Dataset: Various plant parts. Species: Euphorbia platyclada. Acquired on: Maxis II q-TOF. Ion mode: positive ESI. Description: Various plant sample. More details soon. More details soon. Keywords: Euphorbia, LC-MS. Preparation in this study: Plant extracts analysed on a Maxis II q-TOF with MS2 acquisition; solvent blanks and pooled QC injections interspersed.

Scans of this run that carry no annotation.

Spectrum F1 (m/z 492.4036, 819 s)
[95.083, 37]
[109.099, 46]
[121.098, 16]
[123.115, 13]
[147.039, 21]
[149.130, 25]
[163.145, 21]
[177.158, 14]
[181.119, 34]
[182.124, 13]
[191.175, 25]
[205.190, 100]
[217.190, 18]
[219.206, 20]
[371.326, 48]
[441.356, 18]
[442.369, 65]
[443.370, 31]
[456.378, 15]
[457.361, 43]
[458.368, 14]
[475.370, 66]

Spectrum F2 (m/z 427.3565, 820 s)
[95.083, 25]
[109.099, 35]
[123.114, 20]
[135.114, 16]
[137.130, 20]
[149.131, 26]
[153.088, 84]
[161.130, 17]
[163.144, 20]
[177.160, 20]
[189.124, 30]
[189.161, 24]
[191.175, 23]
[203.175, 26]
[205.153, 16]
[205.191, 33]
[207.167, 17]
[219.207, 17]
[391.319, 34]
[392.320, 24]
[409.336, 100]
[410.336, 26]

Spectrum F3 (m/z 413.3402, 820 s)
[95.083, 10]
[97.063, 8]
[109.098, 12]
[123.115, 9]
[135.113, 10]
[137.129, 8]
[139.072, 100]
[140.078, 7]
[149.129, 9]
[163.145, 10]
[177.158, 6]
[181.119, 7]
[191.174, 8]
[195.133, 6]
[203.175, 8]
[205.192, 17]
[209.146, 7]
[217.192, 9]
[219.208, 7]
[259.237, 7]
[395.324, 17]
[397.302, 7]

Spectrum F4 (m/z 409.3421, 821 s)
[95.085, 12]
[109.099, 13]
[123.116, 13]
[137.131, 8]
[149.129, 10]
[174.122, 11]
[177.161, 8]
[189.124, 12]
[189.158, 13]
[191.140, 13]
[201.157, 8]
[203.171, 16]
[205.158, 9]
[205.191, 28]
[219.205, 13]
[378.312, 15]
[391.312, 34]
[391.339, 32]
[392.323, 11]
[392.333, 13]
[395.325, 13]
[409.338, 100]

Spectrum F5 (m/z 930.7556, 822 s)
[109.098, 10]
[205.190, 32]
[219.206, 18]
[221.148, 8]
[233.150, 9]
[235.165, 11]
[397.335, 11]
[423.352, 9]
[437.330, 8]
[439.347, 92]
[440.350, 22]
[441.364, 30]
[442.367, 11]
[455.339, 21]
[457.358, 100]
[458.361, 31]
[459.374, 38]
[460.370, 9]
[472.368, 11]
[473.353, 8]
[474.387, 89]
[475.390, 29]

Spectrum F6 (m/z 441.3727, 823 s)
[95.083, 25]
[109.099, 50]
[121.099, 38]
[123.114, 20]
[135.115, 16]
[149.128, 20]
[163.145, 18]
[177.159, 18]
[189.159, 18]
[191.175, 38]
[203.174, 19]
[205.156, 15]
[205.190, 35]
[217.191, 19]
[219.208, 19]
[405.342, 17]
[423.354, 100]
[424.357, 26]
[425.332, 20]

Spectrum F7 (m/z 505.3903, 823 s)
[95.083, 8]
[109.099, 8]
[115.036, 9]
[149.130, 5]
[177.160, 14]
[191.176, 18]
[205.190, 15]
[219.207, 7]
[251.159, 10]
[279.191, 6]
[357.310, 6]
[367.293, 8]
[437.333, 22]
[451.347, 10]
[455.345, 100]
[456.348, 20]
[469.359, 57]
[470.363, 16]
[473.356, 10]
[487.369, 72]
[488.373, 26]
[505.384, 8]

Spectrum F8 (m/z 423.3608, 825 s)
[95.084, 23]
[109.099, 38]
[123.116, 14]
[135.114, 13]
[137.131, 15]
[163.145, 13]
[177.123, 12]
[189.159, 16]
[191.140, 14]
[191.175, 21]
[203.138, 12]
[203.175, 14]
[205.156, 33]
[205.192, 54]
[217.154, 26]
[217.191, 13]
[231.170, 14]
[259.200, 12]
[387.315, 26]
[388.320, 19]
[405.332, 100]
[406.335, 41]

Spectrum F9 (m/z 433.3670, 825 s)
[85.064, 8]
[95.084, 9]
[97.028, 8]
[109.101, 9]
[125.057, 10]
[149.130, 12]
[163.142, 8]
[167.067, 100]
[191.175, 7]
[203.177, 7]
[205.191, 30]
[363.318, 16]
[383.328, 8]
[385.304, 31]
[397.305, 14]
[397.337, 15]
[398.305, 9]
[398.345, 10]
[399.319, 10]
[415.350, 54]
[416.352, 37]
[417.330, 89]

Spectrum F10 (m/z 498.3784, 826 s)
[85.099, 5]
[127.146, 5]
[141.161, 4]
[143.104, 5]
[157.045, 4]
[157.119, 7]
[171.133, 9]
[185.150, 10]
[199.166, 11]
[213.180, 13]
[227.196, 14]
[241.211, 12]
[255.226, 10]
[269.241, 7]
[289.283, 5]
[307.294, 17]
[325.304, 100]
[326.306, 11]
[421.330, 6]
[439.343, 5]
[463.339, 5]
[481.341, 14]

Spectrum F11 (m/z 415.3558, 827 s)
[95.084, 29]
[109.098, 23]
[121.099, 10]
[123.115, 11]
[135.114, 13]
[141.088, 17]
[149.130, 14]
[163.143, 16]
[175.145, 21]
[177.161, 17]
[187.145, 11]
[191.175, 15]
[203.176, 18]
[205.156, 12]
[205.191, 99]
[206.194, 10]
[209.149, 16]
[217.190, 14]
[219.208, 17]
[397.339, 51]
[398.335, 10]
[399.319, 100]

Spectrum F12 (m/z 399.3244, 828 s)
[95.083, 6]
[109.099, 10]
[121.097, 5]
[135.116, 5]
[137.129, 6]
[147.114, 5]
[149.129, 8]
[159.114, 6]
[161.129, 9]
[175.147, 6]
[177.123, 6]
[177.161, 8]
[181.120, 5]
[191.173, 7]
[193.115, 7]
[195.132, 12]
[203.175, 10]
[205.153, 5]
[205.191, 17]
[207.137, 6]
[381.339, 17]
[399.319, 100]

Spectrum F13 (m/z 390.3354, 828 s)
[95.083, 15]
[107.083, 19]
[109.098, 17]
[121.101, 10]
[123.113, 17]
[125.055, 8]
[135.114, 7]
[149.091, 12]
[149.129, 7]
[163.143, 9]
[167.104, 50]
[177.156, 9]
[181.122, 7]
[195.134, 9]
[205.191, 29]
[209.150, 11]
[219.206, 22]
[245.217, 8]
[249.182, 10]
[373.303, 100]
[374.303, 18]
[390.331, 12]

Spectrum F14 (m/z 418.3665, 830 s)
[95.083, 15]
[109.098, 14]
[123.114, 10]
[127.109, 7]
[137.129, 12]
[149.131, 10]
[163.144, 14]
[177.161, 11]
[181.155, 10]
[191.175, 15]
[205.191, 50]
[206.192, 7]
[219.206, 22]
[245.220, 11]
[355.330, 19]
[373.339, 100]
[374.342, 18]
[383.323, 27]
[399.320, 6]
[400.323, 16]
[401.332, 44]
[402.339, 6]

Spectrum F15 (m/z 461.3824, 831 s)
[95.083, 18]
[109.099, 15]
[149.129, 14]
[161.127, 9]
[163.145, 10]
[177.160, 30]
[189.160, 10]
[191.177, 13]
[205.190, 32]
[206.196, 20]
[217.189, 10]
[219.207, 15]
[264.198, 9]
[407.319, 13]
[408.328, 10]
[425.338, 54]
[426.336, 40]
[427.349, 34]
[442.366, 58]
[443.345, 100]
[444.350, 57]
[445.356, 29]

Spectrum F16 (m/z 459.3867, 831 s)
[95.084, 7]
[109.099, 11]
[149.129, 11]
[151.145, 9]
[161.129, 7]
[163.144, 7]
[177.160, 19]
[191.175, 13]
[203.176, 10]
[205.154, 10]
[205.191, 19]
[217.190, 19]
[219.206, 10]
[263.194, 11]
[365.313, 8]
[383.323, 10]
[423.354, 39]
[424.357, 26]
[425.334, 11]
[441.364, 100]
[442.369, 47]
[443.346, 21]

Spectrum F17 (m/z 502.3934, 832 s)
[109.099, 7]
[125.057, 6]
[189.160, 42]
[191.174, 13]
[203.175, 9]
[205.190, 12]
[217.191, 10]
[229.139, 59]
[233.183, 6]
[245.150, 11]
[259.164, 15]
[263.160, 6]
[313.267, 47]
[435.316, 12]
[449.334, 19]
[453.329, 22]
[467.350, 100]
[468.358, 15]
[471.338, 11]
[485.351, 76]
[486.361, 12]
[502.390, 10]

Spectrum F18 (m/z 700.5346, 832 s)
[81.068, 30]
[93.068, 24]
[95.084, 40]
[109.098, 44]
[135.113, 31]
[147.113, 21]
[149.128, 35]
[229.139, 58]
[261.217, 32]
[269.171, 57]
[277.211, 22]
[335.250, 45]
[337.266, 100]
[351.247, 33]
[353.260, 22]
[423.266, 25]
[489.348, 37]
[531.393, 92]
[565.396, 25]
[615.488, 98]
[616.496, 26]
[700.525, 20]

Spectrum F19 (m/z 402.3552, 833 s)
[83.084, 13]
[95.083, 6]
[109.098, 7]
[111.078, 32]
[123.113, 5]
[129.088, 100]
[130.090, 5]
[135.115, 4]
[137.132, 4]
[175.143, 3]
[203.175, 4]
[205.191, 12]
[206.193, 5]
[239.233, 53]
[240.235, 7]
[367.308, 8]
[383.325, 3]
[385.307, 11]

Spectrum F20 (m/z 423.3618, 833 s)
[95.084, 16]
[109.099, 22]
[121.099, 10]
[123.115, 14]
[163.107, 11]
[163.146, 13]
[177.123, 19]
[189.123, 17]
[191.176, 24]
[203.139, 11]
[203.176, 22]
[205.155, 100]
[205.191, 38]
[217.153, 11]
[217.190, 25]
[219.171, 18]
[219.206, 13]
[231.169, 20]
[231.205, 12]
[245.221, 10]
[259.200, 11]
[405.341, 15]

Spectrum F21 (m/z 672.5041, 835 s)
[81.070, 8]
[95.084, 9]
[109.099, 16]
[119.083, 19]
[131.083, 10]
[133.099, 7]
[145.097, 8]
[149.128, 7]
[227.123, 18]
[229.142, 12]
[239.231, 7]
[273.178, 20]
[295.185, 9]
[297.163, 8]
[313.267, 100]
[314.269, 11]
[347.214, 12]
[467.361, 30]
[507.394, 41]
[508.400, 11]
[587.458, 8]
[603.448, 7]

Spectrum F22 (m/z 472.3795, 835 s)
[95.083, 11]
[109.098, 22]
[121.099, 10]
[123.114, 7]
[149.129, 9]
[157.119, 23]
[163.145, 7]
[177.159, 9]
[191.176, 17]
[203.175, 9]
[205.190, 36]
[217.190, 21]
[219.206, 8]
[225.181, 10]
[237.179, 13]
[251.195, 7]
[365.314, 7]
[437.334, 54]
[438.336, 12]
[455.344, 100]
[456.346, 19]
[456.376, 15]

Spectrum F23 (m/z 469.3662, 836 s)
[95.083, 12]
[109.062, 16]
[109.099, 18]
[121.098, 12]
[135.115, 12]
[149.131, 11]
[159.113, 10]
[161.128, 12]
[177.160, 10]
[181.083, 26]
[191.174, 13]
[205.153, 11]
[205.189, 11]
[317.311, 12]
[361.300, 20]
[395.322, 22]
[411.316, 19]
[435.324, 14]
[437.334, 10]
[451.347, 23]
[453.328, 100]
[469.360, 95]

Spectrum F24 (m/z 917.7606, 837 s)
[95.083, 5]
[109.099, 6]
[123.114, 4]
[181.119, 5]
[191.176, 6]
[195.133, 6]
[205.191, 28]
[217.192, 4]
[219.207, 11]
[221.148, 4]
[223.165, 12]
[235.164, 5]
[245.221, 10]
[249.180, 6]
[261.251, 4]
[263.195, 4]
[401.332, 8]
[441.365, 100]
[442.369, 24]
[443.371, 5]
[459.373, 41]
[460.378, 11]

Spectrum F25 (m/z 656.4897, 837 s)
[107.083, 9]
[109.099, 9]
[135.114, 8]
[149.095, 14]
[165.123, 33]
[181.119, 9]
[191.177, 18]
[193.118, 8]
[201.160, 17]
[203.175, 31]
[249.179, 26]
[269.218, 19]
[287.233, 9]
[313.267, 15]
[397.301, 13]
[403.323, 30]
[421.338, 96]
[422.342, 24]
[439.347, 68]
[440.350, 10]
[605.444, 100]
[606.451, 22]

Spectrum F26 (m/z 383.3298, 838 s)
[95.083, 38]
[107.085, 12]
[109.099, 35]
[121.098, 16]
[123.115, 13]
[135.115, 25]
[137.130, 16]
[149.130, 22]
[151.143, 24]
[165.123, 12]
[175.109, 11]
[177.124, 28]
[177.161, 11]
[179.139, 93]
[191.139, 19]
[191.174, 11]
[205.191, 73]
[217.190, 11]
[245.188, 9]
[245.222, 100]
[246.228, 13]
[365.313, 16]

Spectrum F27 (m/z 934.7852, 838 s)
[191.177, 3]
[205.192, 20]
[219.206, 3]
[223.164, 3]
[237.181, 6]
[245.221, 5]
[441.365, 100]
[442.368, 31]
[443.367, 4]
[459.374, 14]
[460.376, 4]
[476.400, 25]
[477.405, 7]

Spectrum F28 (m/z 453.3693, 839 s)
[109.099, 56]
[121.100, 38]
[135.115, 39]
[147.112, 33]
[149.129, 33]
[151.145, 77]
[159.114, 35]
[161.128, 35]
[175.144, 32]
[177.163, 38]
[191.175, 48]
[195.134, 33]
[203.176, 44]
[205.190, 34]
[215.137, 59]
[215.174, 74]
[217.189, 46]
[241.154, 48]
[315.226, 100]
[419.333, 34]
[435.322, 72]
[437.334, 74]

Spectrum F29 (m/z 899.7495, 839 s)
[95.081, 4]
[109.099, 6]
[163.142, 5]
[181.117, 7]
[191.175, 6]
[195.135, 5]
[205.191, 30]
[217.189, 6]
[219.206, 10]
[223.165, 12]
[235.164, 4]
[237.178, 5]
[245.223, 11]
[249.181, 5]
[261.255, 4]
[401.332, 8]
[441.364, 100]
[442.365, 23]
[457.356, 6]
[458.361, 5]
[459.374, 38]
[460.380, 5]

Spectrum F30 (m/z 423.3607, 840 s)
[95.084, 28]
[109.098, 40]
[111.115, 19]
[121.098, 24]
[123.114, 19]
[161.130, 25]
[175.146, 21]
[177.160, 27]
[189.160, 20]
[191.176, 38]
[203.103, 100]
[203.175, 63]
[205.155, 37]
[205.191, 76]
[217.190, 74]
[219.170, 46]
[231.169, 31]
[231.205, 35]
[245.184, 20]
[245.219, 25]
[259.201, 23]
[405.344, 23]

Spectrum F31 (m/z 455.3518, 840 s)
[95.083, 18]
[107.084, 11]
[109.099, 25]
[121.098, 21]
[135.114, 12]
[137.128, 14]
[163.144, 14]
[177.159, 26]
[189.160, 16]
[191.176, 21]
[201.160, 11]
[203.175, 28]
[205.190, 32]
[217.191, 21]
[395.322, 24]
[409.338, 11]
[420.331, 13]
[421.338, 76]
[423.318, 13]
[437.335, 60]
[438.340, 35]
[439.348, 100]

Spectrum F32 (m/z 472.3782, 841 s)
[95.083, 7]
[109.063, 8]
[109.099, 10]
[137.129, 5]
[153.052, 30]
[163.144, 6]
[171.061, 26]
[177.160, 7]
[181.083, 9]
[191.176, 10]
[205.190, 21]
[219.206, 6]
[283.184, 35]
[284.186, 5]
[409.338, 6]
[423.319, 7]
[437.333, 22]
[438.339, 7]
[454.329, 9]
[455.343, 100]
[456.343, 13]
[457.360, 11]

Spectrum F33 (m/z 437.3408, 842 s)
[95.083, 22]
[109.098, 37]
[123.113, 48]
[133.096, 25]
[137.132, 27]
[149.127, 34]
[163.143, 37]
[175.142, 23]
[191.170, 34]
[203.176, 24]
[205.193, 44]
[207.171, 24]
[215.146, 27]
[215.175, 23]
[217.115, 22]
[217.187, 23]
[247.165, 25]
[261.252, 35]
[377.319, 21]
[419.325, 100]
[420.325, 32]
[421.332, 66]

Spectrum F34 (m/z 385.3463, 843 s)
[95.084, 20]
[109.098, 22]
[111.078, 28]
[121.098, 12]
[123.114, 20]
[135.114, 16]
[149.130, 22]
[161.129, 7]
[163.145, 11]
[165.123, 36]
[167.139, 8]
[177.161, 7]
[179.140, 37]
[179.174, 9]
[191.176, 11]
[193.154, 11]
[203.174, 7]
[205.191, 100]
[206.193, 12]
[217.193, 9]
[219.206, 16]
[287.266, 12]

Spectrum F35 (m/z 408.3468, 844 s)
[107.047, 15]
[113.130, 5]
[149.057, 35]
[167.067, 100]
[168.070, 6]
[223.128, 9]
[279.191, 4]
[335.250, 23]
[391.315, 6]

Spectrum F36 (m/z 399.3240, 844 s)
[95.082, 42]
[109.098, 46]
[121.099, 28]
[123.114, 17]
[135.113, 27]
[137.128, 36]
[149.131, 24]
[161.129, 23]
[163.146, 20]
[177.160, 18]
[179.102, 34]
[181.119, 77]
[191.176, 45]
[193.119, 21]
[203.174, 35]
[205.191, 100]
[217.190, 24]
[221.148, 27]
[235.164, 33]
[303.221, 16]
[381.308, 18]
[383.329, 19]

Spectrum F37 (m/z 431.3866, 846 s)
[85.063, 15]
[95.083, 26]
[109.098, 23]
[121.099, 10]
[123.115, 21]
[125.093, 12]
[135.114, 15]
[149.128, 22]
[163.145, 17]
[177.159, 18]
[191.176, 24]
[195.171, 21]
[203.172, 13]
[205.191, 66]
[217.190, 13]
[219.205, 25]
[231.203, 10]
[397.342, 13]
[413.337, 95]
[413.367, 100]
[414.335, 40]
[415.348, 20]

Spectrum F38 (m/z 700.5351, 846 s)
[95.082, 32]
[109.099, 45]
[121.098, 31]
[135.114, 22]
[149.129, 24]
[155.104, 22]
[161.128, 20]
[173.116, 28]
[229.138, 74]
[241.142, 31]
[245.222, 22]
[261.214, 31]
[263.231, 31]
[335.251, 56]
[337.267, 68]
[383.235, 25]
[489.346, 41]
[491.362, 60]
[531.399, 31]
[613.465, 29]
[615.486, 100]
[616.491, 29]

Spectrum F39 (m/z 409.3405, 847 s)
[71.087, 4]
[95.084, 6]
[97.098, 4]
[107.047, 23]
[109.099, 7]
[111.117, 7]
[135.113, 4]
[149.057, 45]
[150.059, 5]
[163.147, 4]
[167.067, 100]
[168.069, 17]
[191.175, 7]
[205.192, 7]
[223.129, 9]
[279.192, 7]
[335.250, 22]
[336.253, 9]
[373.301, 14]
[391.314, 40]
[392.313, 8]
[409.338, 67]

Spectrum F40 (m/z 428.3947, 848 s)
[85.063, 52]
[95.083, 42]
[107.083, 15]
[109.099, 70]
[121.097, 14]
[123.114, 25]
[135.113, 23]
[137.129, 18]
[149.129, 29]
[163.145, 23]
[177.159, 19]
[191.174, 32]
[203.175, 22]
[205.191, 100]
[206.195, 25]
[209.186, 20]
[217.189, 21]
[219.205, 20]
[221.186, 24]
[245.220, 14]
[411.319, 22]
[411.352, 22]

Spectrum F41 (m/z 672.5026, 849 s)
[95.084, 10]
[109.098, 10]
[119.083, 8]
[133.099, 11]
[147.076, 8]
[215.134, 9]
[227.121, 21]
[229.136, 11]
[233.148, 12]
[241.141, 18]
[255.166, 8]
[273.177, 30]
[313.267, 100]
[314.270, 10]
[347.215, 10]
[467.362, 25]
[479.360, 13]
[507.392, 8]
[545.406, 11]
[587.452, 15]
[603.442, 13]
[604.457, 8]

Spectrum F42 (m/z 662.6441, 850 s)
[303.299, 5]
[321.309, 16]
[338.336, 100]
[339.338, 15]

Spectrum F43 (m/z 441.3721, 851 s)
[95.083, 28]
[109.098, 47]
[121.098, 21]
[123.114, 18]
[135.115, 19]
[149.130, 20]
[163.145, 19]
[167.104, 16]
[177.160, 15]
[189.159, 20]
[191.175, 36]
[203.174, 30]
[205.191, 100]
[206.195, 16]
[217.153, 15]
[217.190, 27]
[223.165, 19]
[231.206, 26]
[237.180, 22]
[245.220, 24]
[423.353, 61]
[424.355, 14]

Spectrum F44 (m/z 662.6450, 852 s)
[303.298, 4]
[321.309, 11]
[338.336, 100]
[339.339, 12]

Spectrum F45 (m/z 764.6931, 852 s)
[121.098, 3]
[147.114, 3]
[149.129, 5]
[153.089, 4]
[163.146, 4]
[167.103, 4]
[189.160, 3]
[191.176, 26]
[203.174, 10]
[205.191, 5]
[217.190, 11]
[223.164, 8]
[237.179, 8]
[338.336, 15]
[427.350, 100]
[428.352, 19]
[441.364, 6]

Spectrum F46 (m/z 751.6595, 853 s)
[147.113, 3]
[149.130, 4]
[163.146, 3]
[167.102, 3]
[191.176, 22]
[203.174, 11]
[205.191, 4]
[217.191, 10]
[223.165, 7]
[237.181, 5]
[427.349, 100]
[428.351, 21]

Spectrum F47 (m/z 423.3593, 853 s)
[95.083, 56]
[109.098, 77]
[121.100, 35]
[123.114, 47]
[135.111, 34]
[137.130, 88]
[149.128, 43]
[151.145, 40]
[177.123, 50]
[177.158, 62]
[187.145, 33]
[189.124, 48]
[189.162, 32]
[191.139, 36]
[191.176, 46]
[203.175, 43]
[205.153, 84]
[205.191, 87]
[217.154, 72]
[217.190, 100]
[245.185, 49]
[405.340, 98]

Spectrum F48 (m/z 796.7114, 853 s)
[95.084, 5]
[149.130, 6]
[163.144, 7]
[191.174, 8]
[205.191, 26]
[219.207, 5]
[255.193, 5]
[321.305, 6]
[325.305, 5]
[338.335, 100]
[339.339, 21]
[421.338, 5]
[439.345, 11]
[440.351, 9]
[441.364, 25]
[455.341, 14]
[457.356, 11]
[458.364, 18]
[459.373, 77]
[460.379, 12]
[471.374, 8]
[472.375, 6]

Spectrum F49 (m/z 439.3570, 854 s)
[95.083, 7]
[109.099, 8]
[123.114, 7]
[137.129, 11]
[149.130, 10]
[177.123, 7]
[191.139, 15]
[191.175, 15]
[203.176, 31]
[205.191, 17]
[215.138, 12]
[217.154, 13]
[217.191, 9]
[219.135, 11]
[229.154, 7]
[231.207, 11]
[233.150, 7]
[235.164, 7]
[381.308, 27]
[421.339, 100]
[422.341, 25]
[423.354, 10]

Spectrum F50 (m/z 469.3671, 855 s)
[95.083, 18]
[109.098, 26]
[121.099, 15]
[123.114, 15]
[125.092, 16]
[147.114, 14]
[149.129, 15]
[157.117, 14]
[171.116, 13]
[189.158, 19]
[191.175, 25]
[203.176, 19]
[205.191, 30]
[221.148, 16]
[245.149, 41]
[247.163, 16]
[263.196, 17]
[411.317, 14]
[437.333, 21]
[451.349, 100]
[452.354, 22]
[453.327, 23]

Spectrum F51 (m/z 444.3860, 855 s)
[95.083, 7]
[109.098, 11]
[149.128, 14]
[153.088, 6]
[161.127, 6]
[163.145, 9]
[167.139, 20]
[191.176, 26]
[203.175, 13]
[205.191, 16]
[217.190, 13]
[219.205, 6]
[223.163, 8]
[237.179, 7]
[385.338, 10]
[386.343, 7]
[409.339, 6]
[425.369, 7]
[426.369, 6]
[427.349, 100]
[428.352, 22]
[444.380, 14]

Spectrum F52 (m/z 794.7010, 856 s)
[85.063, 3]
[205.191, 6]
[338.335, 38]
[339.337, 21]
[340.339, 4]
[421.336, 4]
[439.348, 12]
[455.341, 3]
[456.344, 6]
[457.358, 100]
[458.361, 17]

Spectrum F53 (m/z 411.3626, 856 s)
[81.068, 8]
[95.083, 9]
[109.099, 100]
[121.099, 9]
[127.108, 8]
[133.097, 8]
[135.114, 8]
[147.113, 25]
[149.131, 13]
[161.130, 12]
[163.145, 17]
[175.145, 10]
[189.159, 16]
[191.176, 37]
[193.119, 10]
[193.155, 9]
[203.175, 52]
[205.190, 8]
[217.190, 12]
[221.150, 8]
[221.182, 10]
[393.345, 15]

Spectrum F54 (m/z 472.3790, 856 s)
[95.084, 9]
[109.062, 7]
[109.099, 12]
[123.114, 8]
[125.057, 6]
[149.129, 5]
[163.144, 6]
[171.061, 5]
[177.159, 5]
[191.175, 5]
[205.191, 66]
[206.195, 6]
[219.207, 19]
[249.144, 21]
[251.159, 5]
[263.159, 16]
[277.172, 6]
[291.190, 10]
[345.236, 9]
[455.344, 100]
[456.347, 24]
[457.360, 5]

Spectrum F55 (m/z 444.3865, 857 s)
[95.083, 16]
[109.098, 21]
[123.114, 11]
[135.114, 10]
[149.130, 21]
[161.128, 10]
[163.144, 14]
[167.139, 53]
[168.143, 13]
[177.161, 10]
[179.140, 9]
[191.175, 23]
[203.174, 18]
[205.190, 30]
[217.191, 22]
[219.205, 15]
[385.339, 28]
[386.342, 22]
[409.336, 13]
[425.369, 11]
[427.349, 100]
[428.351, 20]

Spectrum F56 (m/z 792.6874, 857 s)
[205.191, 7]
[321.308, 7]
[338.335, 100]
[339.338, 13]
[455.342, 15]

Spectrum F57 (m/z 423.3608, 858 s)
[95.084, 33]
[109.100, 41]
[121.097, 27]
[123.113, 27]
[137.128, 42]
[161.129, 40]
[163.145, 25]
[175.145, 28]
[189.163, 28]
[191.174, 27]
[193.154, 83]
[201.159, 26]
[203.177, 38]
[205.155, 45]
[205.191, 53]
[217.154, 68]
[217.188, 45]
[219.168, 47]
[231.169, 33]
[327.263, 100]
[339.259, 25]
[405.342, 73]

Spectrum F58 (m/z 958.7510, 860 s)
[95.085, 7]
[109.099, 8]
[135.114, 5]
[149.129, 6]
[189.161, 9]
[191.175, 11]
[205.190, 34]
[219.209, 9]
[249.143, 12]
[249.182, 8]
[263.160, 6]
[291.192, 6]
[437.333, 6]
[439.349, 21]
[453.328, 5]
[455.343, 78]
[456.345, 12]
[469.359, 9]
[471.336, 9]
[472.368, 100]
[473.371, 19]
[504.391, 9]

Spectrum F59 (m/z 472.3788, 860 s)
[95.084, 9]
[109.062, 4]
[109.099, 8]
[123.114, 8]
[125.058, 5]
[149.130, 5]
[163.144, 6]
[177.161, 5]
[191.175, 7]
[205.191, 63]
[206.193, 7]
[219.207, 15]
[249.144, 19]
[251.161, 5]
[263.158, 14]
[277.174, 5]
[291.188, 8]
[345.234, 8]
[423.318, 8]
[437.335, 6]
[455.343, 100]
[456.347, 24]

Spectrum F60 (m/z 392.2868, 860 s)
[149.021, 100]
[150.024, 18]
[167.031, 23]
[168.033, 5]

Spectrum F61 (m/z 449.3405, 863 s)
[95.083, 8]
[109.100, 8]
[111.041, 12]
[123.116, 6]
[149.128, 5]
[153.050, 9]
[163.144, 5]
[171.061, 13]
[205.190, 23]
[206.195, 8]
[219.206, 6]
[371.323, 100]
[372.326, 64]
[373.329, 8]
[385.339, 21]
[386.341, 10]
[389.340, 9]
[399.320, 9]
[413.335, 12]
[431.345, 83]
[432.349, 47]
[433.360, 19]

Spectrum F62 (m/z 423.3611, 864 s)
[121.099, 22]
[133.098, 23]
[137.130, 56]
[149.128, 22]
[161.128, 27]
[163.144, 33]
[177.125, 24]
[177.160, 31]
[179.175, 21]
[189.120, 25]
[191.137, 23]
[191.178, 25]
[193.154, 32]
[199.145, 25]
[203.175, 30]
[205.155, 43]
[205.190, 37]
[217.155, 100]
[217.190, 41]
[219.170, 23]
[219.204, 27]
[405.342, 48]

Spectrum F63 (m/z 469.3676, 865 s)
[95.084, 11]
[109.098, 14]
[147.112, 14]
[157.119, 13]
[175.143, 13]
[181.116, 15]
[189.160, 25]
[191.175, 14]
[195.133, 10]
[203.174, 9]
[210.108, 100]
[217.154, 12]
[228.118, 84]
[247.164, 45]
[251.195, 27]
[279.189, 10]
[322.230, 23]
[340.242, 20]
[437.331, 23]
[451.347, 19]
[452.362, 23]
[453.339, 9]
